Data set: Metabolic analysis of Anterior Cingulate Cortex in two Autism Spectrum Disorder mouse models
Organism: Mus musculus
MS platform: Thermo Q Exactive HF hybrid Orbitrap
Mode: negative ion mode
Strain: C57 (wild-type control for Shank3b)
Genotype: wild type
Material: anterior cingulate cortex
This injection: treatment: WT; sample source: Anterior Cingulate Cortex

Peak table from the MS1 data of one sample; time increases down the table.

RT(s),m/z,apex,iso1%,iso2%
106,101.0611,6.6e5,-,-
106,290.0438,1.4e5,-,-
106,234.9101,1.7e5,-,-
106,235.9881,2.2e5,-,-
106,116.9316,2.0e5,-,-
106,235.0423,1.7e5,-,-
106,235.9853,2.0e5,-,-
107,222.1353,4.9e5,-,-
107,236.0426,2.3e5,-,-
108,116.9330,2.2e5,-,-
108,284.2683,9.9e5,-,-
108,236.0394,2.8e5,-,-
109,235.9094,2.8e5,-,-
110,235.0384,1.5e5,-,-
110,218.0230,1.2e5,-,-
111,116.9055,2.1e5,13,-
111,278.0443,1.1e5,-,-
111,135.0591,2.4e5,-,-
113,242.0789,5.7e5,-,-
113,193.9636,1.2e5,-,-
113,116.9250,1.1e5,-,-
114,135.0255,2.6e5,-,-
114,116.9523,2.3e5,-,-
114,163.0405,2.1e5,-,-
115,235.9872,2.0e5,-,-
115,235.9121,1.8e5,-,-
115,357.0270,6.5e5,-,-
115,356.0293,3.5e5,-,-
115,262.0703,1.3e5,-,-
115,151.0612,2.3e5,-,-
115,135.0235,1.7e5,-,-
115,469.1017,1.7e5,-,-
115,135.0412,1.4e5,-,-
115,297.0054,1.1e5,-,-
116,239.9133,2.5e5,-,-
116,296.0080,1.2e5,-,-
116,358.0243,1.1e5,-,-
117,238.9132,1.2e6,-,-
117,119.0506,4.7e5,-,-
117,116.9065,2.5e5,-,-
117,150.9937,2.4e5,-,-
117,429.9283,1.1e5,-,-
117,432.0469,1.1e5,-,-
117,135.0619,3.0e5,-,-
117,116.9250,1.4e5,-,-
117,151.0191,1.3e5,-,-
117,237.9169,3.3e5,-,-
117,433.0447,1.5e5,35,-
118,310.9940,5.0e5,-,-
118,312.9883,1.6e5,-,-
118,137.0359,1.3e5,-,-
118,311.9916,5.6e5,-,-
118,133.0160,1.8e5,-,-
118,152.0299,1.0e6,-,-
118,108.0207,8.7e5,-,-
118,136.0288,7.0e5,-,-
118,217.0348,2.8e5,-,-
118,428.9305,2.8e5,-,-
118,309.0264,1.2e5,-,-
118,173.0823,1.2e5,-,-
118,446.9413,1.1e5,-,-
119,343.9826,1.3e5,-,-
119,208.9782,1.1e5,-,-
119,326.9894,8.2e5,-,-
119,328.9834,3.1e5,17,-
119,427.9328,2.6e5,-,-
119,206.9825,2.4e5,-,-
119,293.0526,2.2e5,-,-
119,404.0041,2.0e5,-,-
119,333.9737,1.7e5,-,-
119,224.9471,1.7e5,-,-
119,152.0240,3.0e5,-,-
119,207.9804,2.5e5,-,-
119,269.2493,1.7e5,-,-
119,387.0114,1.2e5,-,-
119,403.0064,1.2e5,-,-
119,309.0474,1.1e5,-,-
119,232.9627,1.0e5,-,-
120,252.9678,1.1e6,-,-
120,487.9542,1.9e5,-,-
120,223.9490,1.9e5,17,-
120,135.0394,2.2e5,-,-
120,254.9655,1.9e5,-,-
120,388.0091,1.6e5,-,-
120,235.9564,1.4e5,-,-
121,117.0561,3.6e5,-,-
121,426.9349,1.2e5,-,-
121,267.9652,1.1e5,-,-
121,153.0308,1.1e5,-,-
121,150.0188,1.7e5,-,-
122,488.9516,1.0e5,-,-
122,151.0311,2.3e5,-,-
122,285.2716,1.2e5,-,-
123,379.1015,1.4e5,-,-
123,151.0344,1.2e5,-,-
124,135.0046,3.0e5,-,-
124,235.9116,2.5e5,-,-
124,234.9144,1.6e5,-,-
125,235.9062,2.8e5,-,-
125,234.9088,1.8e5,-,-
126,215.0104,6.2e5,-,-
127,114.9345,8.0e5,-,-
127,130.0597,1.4e5,-,-
127,368.9845,1.4e5,-,-
128,127.0153,2.5e5,-,-
128,113.9266,1.9e5,-,-
128,386.9952,2.7e5,-,-
128,131.9448,1.1e5,-,-
128,112.0520,6.2e5,-,-
128,100.9263,4.0e5,-,-
128,116.9514,2.5e5,-,-
128,130.1141,1.7e5,-,-
128,306.0587,4.5e5,-,-
128,236.0391,3.0e5,-,-
128,235.0406,1.9e5,-,-
129,342.9882,3.6e5,-,-
129,130.0618,1.5e5,-,-
129,279.0395,4.8e5,-,-
129,360.9985,3.2e5,-,-
129,110.0252,2.1e5,-,-
129,281.0366,1.6e5,-,-
129,117.9196,1.4e5,-,-
129,378.1212,1.1e5,-,-
129,374.1577,1.0e5,-,-
129,360.0014,4.2e5,-,-
129,303.0842,4.0e5,-,-
129,375.0145,2.1e5,-,-
130,359.0038,3.7e5,-,-
130,116.9069,2.4e5,-,-
130,130.9446,9.3e5,-,-
131,244.0660,7.6e5,15,-
131,200.0568,2.0e5,-,-
131,289.0682,1.7e5,-,-
131,235.9922,1.2e5,-,-
131,152.0357,1.1e5,-,-
132,116.9250,1.2e5,-,-
132,356.9077,2.5e5,-,-
132,116.9521,2.4e5,-,-
132,176.9708,1.6e5,-,-
132,357.9048,1.1e5,-,-
133,238.9694,9.3e5,-,-
133,181.0511,1.9e5,-,-
133,191.9843,8.6e5,7,-
133,221.9586,8.4e5,-,-
133,122.0252,3.8e5,-,-
133,346.0566,1.0e5,-,-
134,235.9118,2.4e5,-,-
134,413.9319,2.4e5,-,-
135,234.9621,1.1e5,-,-
136,116.9055,2.3e5,11,-
136,236.0426,2.5e5,-,-
136,130.0812,1.5e5,-,-
136,121.0299,6.5e5,-,-
137,234.9900,1.5e5,-,-
137,288.0771,1.2e5,-,-
138,379.1202,1.4e5,-,-
138,414.9306,1.1e5,-,-
138,228.0649,1.0e5,-,-
138,308.0445,4.9e5,16,22
138,115.0405,3.8e5,-,-
138,441.9974,2.7e5,-,-
138,483.0104,2.3e5,-,-
138,272.0996,1.1e5,-,-
138,388.0533,1.1e5,-,-
138,212.0909,3.8e5,9,-
138,482.0125,1.2e5,-,-
138,246.0287,4.4e5,-,-
138,293.0322,3.8e5,-,-
138,377.1236,3.1e5,-,-
138,484.0083,1.6e5,-,-
138,389.0511,1.4e5,-,-
138,292.0343,1.4e5,-,-
138,258.9586,1.2e5,-,-
138,283.0035,1.0e5,-,-
139,378.1213,6.9e5,-,-
139,248.0239,1.7e5,-,-
139,519.9749,1.1e5,46,-
139,485.0060,1.1e5,41,-
139,247.0265,6.8e5,7,-
139,100.9340,3.8e5,-,-
139,440.9996,2.2e5,-,-
140,235.0446,1.4e5,-,-
140,265.0370,1.3e5,-,-
141,130.1139,4.3e5,-,-
141,130.0829,1.2e5,-,-
142,236.0365,2.3e5,-,-
142,235.0382,1.5e5,-,-
142,175.9630,1.2e5,-,-
142,229.0392,2.4e5,-,-
142,176.9611,1.2e5,-,-
143,234.9874,1.6e5,-,-
143,222.9559,1.7e5,-,-
144,236.0398,3.0e5,-,-
144,235.9079,3.1e5,-,-
144,240.9689,2.6e5,-,-
145,176.9507,2.0e5,-,-
145,235.0416,1.8e5,-,-
146,237.9731,2.3e5,-,-
146,355.9101,2.7e5,-,-
146,169.9092,1.1e5,-,-
